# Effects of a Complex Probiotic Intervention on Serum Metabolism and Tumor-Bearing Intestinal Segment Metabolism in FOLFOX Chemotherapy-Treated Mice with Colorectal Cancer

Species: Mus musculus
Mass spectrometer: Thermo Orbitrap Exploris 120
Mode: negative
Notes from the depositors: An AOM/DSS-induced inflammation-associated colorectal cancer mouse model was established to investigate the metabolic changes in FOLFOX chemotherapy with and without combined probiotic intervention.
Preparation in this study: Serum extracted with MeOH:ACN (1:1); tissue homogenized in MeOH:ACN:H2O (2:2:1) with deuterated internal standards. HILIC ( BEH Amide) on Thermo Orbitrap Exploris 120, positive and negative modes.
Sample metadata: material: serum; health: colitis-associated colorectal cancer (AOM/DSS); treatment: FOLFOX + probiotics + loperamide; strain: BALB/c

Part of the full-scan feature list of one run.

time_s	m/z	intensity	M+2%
191	131.046	7.8e4	-
191	244.118	8.0e4	-
191	225.076	7.1e4	-
191	379.880	2.6e4	-
191	556.885	2.2e4	-
192	213.113	8.0e4	-
192	254.015	6.2e4	-
192	243.123	3.3e4	-
192	236.004	2.9e4	-
193	307.083	2.5e4	-
194	199.097	1.6e5	-
194	360.931	3.9e4	-
194	458.908	3.6e4	-
195	201.113	7.6e4	-
195	229.082	1.1e5	-
195	524.938	2.7e4	-
195	167.021	2.5e4	-
197	101.024	2.7e5	-
197	127.001	1.3e6	-
197	171.027	1.2e6	-
197	116.972	4.0e5	-
198	141.026	2.0e6	-
198	373.009	1.5e6	-
198	537.015	1.4e6	-
198	575.493	1.4e6	-
198	1038.990	1.3e6	-
198	863.506	8.4e5	-
198	1097.716	7.6e5	-
198	485.001	7.1e5	-
198	649.007	6.6e5	-
198	417.035	5.2e5	-
198	826.015	4.6e5	-
198	463.010	4.3e5	-
198	117.257	4.0e5	-
198	209.003	3.9e5	-
198	337.235	3.6e5	-
199	455.012	1.8e6	-
199	741.003	1.6e6	-
199	619.018	1.1e6	-
199	701.020	1.1e6	-
199	1079.991	8.9e5	-
199	109.445	7.3e5	-
199	94.447	6.9e5	-
199	867.015	6.7e5	-
199	908.015	6.6e5	-
199	783.022	6.2e5	-
199	402.998	5.9e5	-
199	96.756	5.8e5	-
199	1098.384	5.2e5	-
199	674.031	4.7e5	-
199	155.032	4.4e5	-
199	553.011	3.8e5	-
199	647.046	3.8e5	-
199	362.980	3.4e5	-
199	80.780	3.4e5	-
199	756.538	1.9e6	-
199	1166.553	1.9e6	-
199	70.449	1.8e6	-
199	97.672	1.7e6	-
199	79.560	1.3e6	-
199	1125.385	1.2e6	-
199	106.783	1.1e6	-
199	100.334	1.0e6	-
199	567.004	8.9e5	-
199	1152.717	8.1e5	-
199	1133.038	7.9e5	-
199	1179.719	7.2e5	-
199	1141.024	6.9e5	-
199	82.003	6.2e5	-
199	89.891	5.3e5	-
199	102.227	5.3e5	-
199	137.759	5.1e5	-
199	99.003	5.1e5	-
199	401.040	5.1e5	-
199	483.043	4.9e5	-
199	85.335	4.8e5	-
199	88.671	4.6e5	-
199	103.558	4.6e5	-
199	834.483	4.4e5	-
199	108.114	4.2e5	-
199	112.670	4.1e5	-
199	70.560	3.9e5	-
199	76.256	3.3e5	-
199	91.334	3.0e5	-
199	253.029	2.8e5	-
200	1079.490	1.7e6	-
200	91.222	1.2e6	-
200	291.006	8.2e5	-
200	731.009	5.7e5	-
200	499.038	4.9e5	-
200	677.493	4.7e5	-
200	95.778	4.7e5	-
200	124.001	3.9e5	-
201	1172.971	2.0e6	-
201	997.486	2.0e6	-
201	1161.492	1.8e6	-
201	72.999	1.5e6	-
201	82.111	1.5e6	-
201	533.990	1.4e6	-
201	673.025	1.3e6	-
201	1132.472	1.1e6	-
201	811.975	5.8e5	-
201	1185.458	5.6e5	-
201	86.667	4.7e5	-
201	77.555	4.3e5	-
201	335.032	3.8e5	-
201	1009.467	1.4e6	-
201	968.466	1.3e6	-
201	1102.949	1.3e6	-
201	927.465	1.2e6	-
201	886.464	1.2e6	-
201	1091.472	1.2e6	-
201	915.987	1.1e6	-
201	1050.469	1.1e6	-
201	1173.475	9.0e5	-
201	942.995	8.5e5	-
201	1144.453	7.9e5	-
201	553.985	7.4e5	-
201	565.044	3.5e5	-
201	320.996	3.4e5	-
202	897.942	2.0e6	-
202	669.476	2.0e6	-
202	594.988	1.9e6	-
202	979.945	1.9e6	-
202	938.944	1.7e6	-
202	635.988	1.6e6	-
202	1061.946	1.6e6	-
202	1020.947	1.5e6	-
202	1032.927	1.4e6	-
202	770.974	1.3e6	-
202	845.462	1.3e6	-
202	1114.929	1.2e6	-
202	804.461	1.1e6	-
202	676.991	1.1e6	-
202	1021.449	8.8e5	-
202	939.446	7.2e5	-
202	1048.959	7.1e5	-
202	595.489	6.1e5	-
202	730.474	5.8e5	-
202	864.958	5.7e5	-
202	1115.434	5.6e5	-
202	472.002	5.4e5	-
202	141.033	4.1e5	-
202	73.029	2.7e5	-
203	688.970	1.8e6	-
203	647.969	1.6e6	-
203	580.057	1.5e6	-
203	729.972	1.4e6	-
203	856.941	1.4e6	-
203	950.924	1.4e6	-
203	991.926	1.2e6	-
203	763.459	1.1e6	-
203	545.970	1.1e6	-
203	606.968	1.1e6	-
203	815.940	1.1e6	-
203	774.939	1.0e6	-
203	741.952	9.6e5	-
203	884.952	9.6e5	-
203	722.458	9.0e5	-
203	966.955	8.5e5	-
203	681.456	8.3e5	-
203	782.955	8.0e5	-
203	802.950	8.0e5	-
203	587.474	7.8e5	-
203	857.442	6.6e5	-
203	898.445	6.4e5	-
203	909.921	6.4e5	-
203	565.967	6.2e5	-
203	389.999	6.2e5	-
203	689.473	5.7e5	-
203	733.937	5.6e5	-
203	876.939	5.5e5	-
203	1044.907	5.2e5	-
203	101.024	4.5e5	-
203	775.440	4.0e5	-
203	917.938	3.5e5	-
203	1003.906	2.6e5	-
203	143.991	2.0e6	-
203	334.048	1.7e6	-
203	639.953	9.5e5	-
203	252.045	9.0e5	-
203	868.922	8.7e5	-
203	700.951	7.1e5	-
203	604.018	6.3e5	-
203	659.949	5.0e5	-
203	140.974	4.7e5	-
203	504.969	4.2e5	-
203	179.055	3.6e5	-
203	607.470	3.4e5	-
204	646.039	1.8e6	-
204	622.078	1.7e6	-
204	532.981	1.7e6	-
204	728.042	1.6e6	-
204	480.055	1.5e6	-
204	562.057	1.1e6	-
204	564.037	1.1e6	-
204	704.081	1.1e6	-
204	598.953	9.9e5	-
204	810.045	8.7e5	-
204	215.039	5.4e5	-
204	119.016	4.7e5	-
204	750.024	4.6e5	-
204	633.487	4.5e5	-
204	103.040	4.1e5	-
204	757.481	4.0e5	-
204	692.936	3.7e5	-
204	644.060	3.7e5	-
204	720.948	3.2e5	-
204	155.001	2.8e5	-
204	112.051	2.5e5	-
204	179.037	2.4e5	-
204	249.025	2.0e5	-
205	398.052	1.4e6	-
205	234.046	1.3e6	-
205	316.049	1.2e6	-
205	152.043	9.5e5	-
205	668.022	5.2e5	-
205	482.034	5.2e5	-
205	263.096	3.6e5	-
205	586.019	3.0e5	-
205	87.008	2.4e5	-
205	400.031	2.4e5	-
205	592.486	2.3e5	-
205	745.917	2.2e5	-
205	381.008	2.0e5	-
205	892.883	1.7e5	-
205	908.915	1.5e5	-
205	113.024	1.4e5	-
205	787.921	1.2e5	-
205	172.957	1.5e6	-
205	450.978	1.4e6	-
205	196.993	5.0e5	-
205	232.924	4.8e5	-
205	618.949	3.3e5	-
205	557.951	3.0e5	-
205	94.980	2.5e5	-
205	671.931	2.3e5	-
205	112.985	2.2e5	-
205	129.019	2.1e5	-
205	191.019	1.9e5	-
205	712.932	1.8e5	-
205	232.978	1.2e5	-
205	269.248	1.2e5	-
205	283.067	9.2e4	-
206	368.975	9.4e5	-
206	704.916	3.3e5	-
206	610.933	2.6e5	-
206	663.915	2.3e5	-
206	116.071	2.2e5	-
206	201.025	2.1e5	-
206	577.946	1.9e5	-
206	130.087	1.8e5	-
206	630.929	1.8e5	-
206	536.946	1.6e5	-
206	826.912	1.4e5	-
206	683.911	1.4e5	-
206	194.905	1.4e5	-
206	1010.828	8.0e4	-
206	746.419	7.9e4	-
206	789.878	6.7e4	-
206	283.028	6.7e4	-
206	365.030	6.4e4	-
207	286.973	5.5e5	-
207	516.950	4.8e5	-
207	434.947	3.9e5	-
207	352.944	2.5e5	-
207	622.914	2.4e5	-
207	101.980	2.2e5	-
207	556.942	1.7e5	-
207	810.881	1.6e5	-
207	569.932	1.5e5	-
207	716.896	1.4e5	-
207	474.939	1.3e5	-
207	724.913	1.3e5	-
207	124.040	9.6e4	-
207	675.895	9.5e4	-
207	662.906	9.1e4	-
207	744.910	9.1e4	-
207	851.882	8.7e4	-
207	580.903	7.2e4	-
207	458.908	7.2e4	-
207	940.806	7.2e4	-
207	560.907	6.3e4	-
207	801.857	6.2e4	-
207	426.960	5.8e4	-
207	132.867	5.5e4	-
207	760.855	4.6e4	-
207	220.118	5.5e5	-
207	146.082	2.1e5	-
207	642.910	1.6e5	-
207	728.877	1.3e5	-
207	392.937	1.2e5	-
207	736.893	1.1e5	-
207	528.931	1.0e5	-
207	646.875	9.8e4	-
207	613.889	6.9e4	-
207	883.861	5.7e4	-
207	748.875	5.7e4	-
207	344.957	5.0e4	-
207	664.417	4.3e4	-
207	495.944	4.1e4	-
207	376.905	4.0e4	-
207	905.366	3.6e4	-
207	1001.804	3.5e4	-
208	217.002	6.0e5	-
208	204.970	3.1e5	-
208	270.941	1.5e5	-
208	581.912	1.3e5	-
208	182.988	1.1e5	-
208	589.928	1.0e5	-
208	241.216	8.1e4	-
208	781.861	7.4e4	-
208	310.934	7.4e4	-
208	601.907	6.6e4	-
208	875.843	6.5e4	-
208	916.845	6.2e4	-
208	228.931	4.7e4	-
208	707.872	4.6e4	-
208	818.900	3.9e4	-
208	846.823	3.8e4	-
208	1075.791	3.8e4	-
208	740.858	3.8e4	-
208	817.801	3.7e4	-
208	564.872	3.7e4	-
208	804.864	3.6e4	-
209	171.065	1.3e5	-
209	164.977	5.4e4	-
209	793.841	4.9e4	-
209	254.220	4.8e4	-
209	188.939	4.5e4	-
209	262.954	4.5e4	-
209	960.804	4.3e4	-
209	770.381	3.3e4	-
209	131.034	9.8e4	-
209	665.403	4.0e4	-
209	293.113	2.4e4	-
210	309.279	3.4e4	-
210	667.938	2.3e4	-
211	286.059	1.3e6	-
211	99.006	9.7e5	-
211	368.062	2.9e5	-
211	239.076	2.5e5	-
211	146.973	3.7e4	-
212	173.081	1.1e5	-
212	173.092	9.3e4	-
212	626.936	2.4e4	-
212	258.070	2.3e4	-
212	249.996	4.4e5	-
212	121.029	4.3e5	-
212	259.129	4.2e4	-
212	511.995	2.2e4	-
213	290.019	8.1e5	-
213	272.883	2.2e4	-
214	393.083	8.7e4	-
214	313.930	3.7e4	-
214	228.087	3.3e4	-
215	630.959	4.4e4	-
215	495.964	4.1e4	-
215	577.969	3.3e4	-
215	331.958	2.3e4	-
216	224.023	3.8e5	-
216	230.103	1.2e5	-
216	147.963	4.4e4	-
216	225.064	1.1e5	-
216	970.478	3.0e4	-
217	200.053	5.4e4	-
217	614.929	3.6e4	-
217	162.939	3.0e4	-
217	696.930	2.9e4	-
217	159.066	2.9e4	-
219	657.320	2.9e5	-
220	150.031	7.2e4	-
220	495.169	6.9e4	-
220	683.022	4.3e4	-
220	743.043	3.9e4	-
220	698.995	2.4e4	-
220	203.028	2.1e5	-
220	601.019	4.6e4	-
220	519.016	3.3e4	-
220	445.130	2.9e4	-
220	259.118	2.9e4	-
220	187.061	2.8e4	-
220	706.983	2.3e4	-
221	661.040	8.3e4	-
221	555.076	5.8e4	-
221	577.058	5.7e4	-
221	157.050	3.9e4	-
221	765.025	2.4e4	-
221	453.044	2.3e4	-
222	413.052	1.3e5	-
222	473.073	1.1e5	-
222	495.055	1.0e5	-
222	391.070	9.6e4	-
222	331.049	9.3e4	-
222	579.037	7.2e4	-
222	267.072	6.4e4	-
222	581.103	6.1e4	-
222	747.088	5.0e4	-
222	497.035	4.2e4	-
222	677.013	3.3e4	-
